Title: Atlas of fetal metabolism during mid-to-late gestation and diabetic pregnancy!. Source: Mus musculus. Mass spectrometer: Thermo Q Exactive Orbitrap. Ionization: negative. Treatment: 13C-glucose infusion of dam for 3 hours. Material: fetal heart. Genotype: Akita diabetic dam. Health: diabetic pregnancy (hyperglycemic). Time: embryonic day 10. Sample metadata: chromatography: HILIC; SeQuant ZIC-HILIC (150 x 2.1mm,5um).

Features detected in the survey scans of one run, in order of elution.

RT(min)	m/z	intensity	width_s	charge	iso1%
1.97	181.133	3.3e6	8	-	-
1.97	243.159	3.2e6	11	-	-
1.97	159.101	3.2e6	19	1	9
1.97	257.175	3.1e6	11	-	-
1.97	254.115	3.0e6	11	-	-
1.97	113.059	2.4e6	11	-	-
1.97	283.118	1.7e6	11	-	-
1.97	203.091	1.6e6	8	-	-
1.97	143.070	1.5e6	11	-	-
1.97	185.081	1.4e6	14	-	-
1.97	276.072	1.1e6	8	-	-
1.97	200.128	9.9e5	16	-	-
1.97	159.065	9.9e5	8	-	-
1.97	217.107	9.1e5	8	-	-
1.97	173.081	8.3e5	8	-	-
1.97	685.433	8.1e5	11	-	-
1.97	146.023	7.0e5	8	-	-
1.97	229.143	6.9e5	17	-	-
1.97	215.128	6.1e5	14	-	-
1.97	165.054	6.0e5	14	-	-
1.97	231.123	5.5e5	11	-	-
2.01	101.059	5.1e6	44	-	-
2.01	137.023	1.1e6	20	-	-
2.06	186.112	1.2e6	65	-	-
2.06	171.011	5.5e5	23	-	-
2.11	151.038	8.6e5	45	-	-
2.11	115.038	6.9e5	94	-	-
2.16	148.999	8.1e6	23	-	-
2.16	179.010	1.3e6	23	-	-
2.16	121.062	1.1e6	9	-	-
2.16	665.299	8.7e5	17	1	39
2.16	103.075	7.5e5	26	-	-
2.20	91.021	1.4e6	23	-	-
2.20	121.007	9.0e5	29	-	-
2.30	121.013	1.8e7	27	1	5
2.30	121.023	9.3e6	21	-	-
2.30	121.046	4.8e6	30	-	-
2.30	121.009	4.2e6	38	1	8
2.30	122.016	1.4e6	21	-	-
2.30	301.047	5.2e5	21	-	-
2.35	121.028	1.6e9	26	1	8
2.35	77.038	4.5e6	42	1	8
2.35	118.039	5.3e5	18	-	-
2.40	121.014	1.2e7	36	1	7
2.40	121.064	7.9e6	15	1	8
2.40	120.993	4.4e6	27	1	9
2.40	93.033	7.4e5	45	-	-
2.40	173.034	6.7e5	48	-	-
2.45	121.042	1.5e7	21	1	9
2.45	121.047	4.5e6	12	-	-
2.45	121.039	2.4e6	21	-	-
2.50	154.997	1.6e6	21	-	-
2.55	121.031	1.2e7	36	-	-
2.55	121.033	1.1e7	24	-	-
2.55	121.035	4.2e6	30	-	-
2.55	121.037	3.1e6	21	-	-
2.55	117.054	2.1e6	55	-	-
2.60	121.024	2.1e7	21	-	-
2.65	121.133	6.9e5	33	-	-
2.70	121.063	6.7e6	42	-	-
2.70	121.018	1.5e6	39	-	-
2.75	120.922	5.9e5	12	-	-
2.80	87.044	3.8e6	52	1	5
2.80	121.062	1.2e6	15	-	-
2.80	85.028	1.0e6	37	-	-
2.80	121.049	8.0e5	45	-	-
2.86	120.993	4.1e6	21	-	-
2.91	219.000	7.7e5	53	-	-
2.91	121.007	5.7e5	22	-	-
2.96	217.003	2.4e6	56	-	-
2.96	133.990	5.3e5	31	-	-
3.01	138.018	8.4e5	47	1	8
3.06	121.043	3.4e6	16	-	-
3.06	136.998	2.1e6	22	1	5
3.22	73.028	1.0e6	16	-	-
3.27	111.018	1.4e6	47	1	14
3.43	73.028	1.2e6	38	1	3
3.43	87.007	5.7e5	45	1	10
3.54	218.102	6.8e6	66	1	9
3.64	134.046	1.1e6	38	1	9
3.69	166.016	1.2e6	44	1	5
3.69	89.023	8.2e5	13	-	-
3.75	103.039	8.2e6	47	-	-
3.80	92.033	4.4e6	10	-	-
3.80	90.026	1.3e6	10	-	-
3.80	139.997	1.2e6	34	1	5
3.80	181.049	6.8e5	41	1	10
3.91	89.021	7.1e5	34	-	-
3.96	89.023	5.4e7	9	-	-
3.96	82.953	8.0e5	28	-	-
4.01	164.070	4.8e6	25	-	-
4.01	89.032	7.7e5	28	1	14
4.06	89.023	6.0e7	15	1	14
4.06	92.033	2.9e7	22	1	0
4.17	135.065	6.4e6	34	1	5
4.17	166.053	3.4e6	69	-	-
4.17	165.076	7.9e5	40	1	8
4.22	90.026	8.0e6	19	-	-
4.22	360.070	9.1e5	50	1	16
4.22	89.014	6.4e5	22	-	-
4.27	91.039	6.1e5	15	-	-
4.32	89.023	5.5e7	25	1	0
4.32	166.053	3.3e6	69	-	-
4.32	94.979	1.1e6	59	-	-
4.37	152.001	2.2e6	22	1	3
4.37	161.044	5.8e5	25	1	6
4.37	89.013	5.6e5	12	-	-
4.37	91.038	5.6e5	31	-	-
4.43	128.034	1.3e6	44	1	7
4.47	131.089	6.0e5	41	1	6
4.58	146.964	2.0e6	28	-	-
4.63	130.086	9.6e6	44	-	-
4.63	152.009	9.9e5	28	1	5
4.63	273.075	6.6e5	28	1	8
4.73	155.008	2.0e6	38	1	6
4.73	111.018	7.3e5	35	-	-
4.84	148.042	1.8e6	28	-	-
4.84	139.013	1.5e6	25	1	5
4.89	146.044	1.5e6	35	1	6
5.05	203.081	7.8e5	28	-	-
5.21	199.036	9.3e7	41	1	5
5.21	399.081	4.0e7	41	1	12
5.26	199.046	6.6e5	38	-	-
5.26	75.007	5.8e5	92	-	-
5.31	621.108	1.0e6	41	-	-
5.36	199.006	6.9e5	38	1	6
5.41	391.064	1.4e6	31	1	15
5.41	199.029	6.4e5	41	-	-
5.47	191.018	2.4e6	44	1	8
5.52	421.063	7.4e5	50	-	-
5.52	410.124	5.2e5	59	1	15
5.57	116.070	6.6e6	28	1	5
5.62	171.065	5.2e5	47	1	9
5.78	166.053	2.8e6	64	-	-
5.78	376.117	8.5e5	37	1	16
5.78	433.121	5.6e5	19	1	19
5.83	187.096	2.9e6	44	1	10
5.88	480.139	6.4e5	15	1	17
5.88	239.566	5.7e5	15	2	15
5.93	114.055	5.3e6	28	1	5
5.99	179.034	6.4e5	41	1	11
6.04	180.065	2.8e6	29	1	10
6.04	149.044	9.1e5	35	1	5
6.20	179.055	1.4e6	67	1	6
6.20	94.979	6.4e5	98	-	-
6.26	222.097	7.1e5	26	1	9
6.26	101.023	5.3e5	26	1	5
6.31	116.034	7.8e5	26	1	4
6.37	96.968	2.2e6	10	-	-
6.42	98.965	1.9e6	10	-	-
6.42	129.018	1.1e6	58	1	6
6.47	316.003	7.4e5	13	-	-
6.47	318.001	7.0e5	13	1	11
6.47	197.807	6.2e5	13	-	-
6.47	203.091	5.5e5	16	1	9
6.47	139.042	5.5e5	45	-	-
6.53	135.028	8.1e6	52	1	8
6.53	272.054	7.6e6	19	1	9
6.53	287.051	9.7e5	19	1	12
6.53	173.092	9.5e5	19	1	9
6.53	133.013	6.2e5	26	1	6
6.58	173.081	3.6e6	16	1	8
6.58	246.056	2.1e6	46	1	7
6.58	163.023	1.8e6	22	1	5
6.58	92.927	1.1e6	19	-	-
6.58	94.924	8.2e5	19	-	-
6.58	190.013	6.7e5	22	-	-
6.58	169.097	6.3e5	19	1	8
6.63	245.042	3.6e6	16	1	8
6.63	197.021	3.5e6	16	1	5
6.63	167.020	8.5e5	19	1	7
6.69	217.047	4.3e6	26	1	12
6.69	305.044	1.6e6	26	1	12
6.69	411.081	1.5e6	19	1	11
6.69	223.067	1.2e6	26	-	-
6.74	96.968	3.0e7	26	-	-
6.90	157.035	5.7e5	33	-	-
7.02	118.049	1.2e7	17	1	4
7.07	72.942	1.6e6	24	-	-
7.07	70.945	9.2e5	24	-	-
7.13	96.968	3.6e7	42	1	1
7.13	381.071	7.6e6	16	1	11
7.13	133.051	2.9e6	29	-	-
7.13	292.071	2.1e6	16	1	9
7.13	242.079	7.2e5	16	-	-
7.19	215.032	9.5e7	13	-	-
7.19	221.052	6.4e7	13	1	0
7.19	195.050	4.2e7	16	1	6
7.19	217.029	3.1e7	13	1	26
7.19	216.035	2.6e7	13	-	-
7.19	217.038	1.9e7	13	-	-
7.19	218.042	1.5e7	13	1	23
7.19	220.048	5.9e6	13	-	-
7.19	159.065	2.3e6	16	1	8
7.19	222.045	2.0e6	13	-	-
7.19	190.031	1.7e6	23	1	3
7.19	130.061	1.4e6	29	1	4
7.19	166.037	7.3e5	13	-	-
7.19	181.965	7.0e5	9	-	-
7.19	275.053	6.5e5	19	-	-
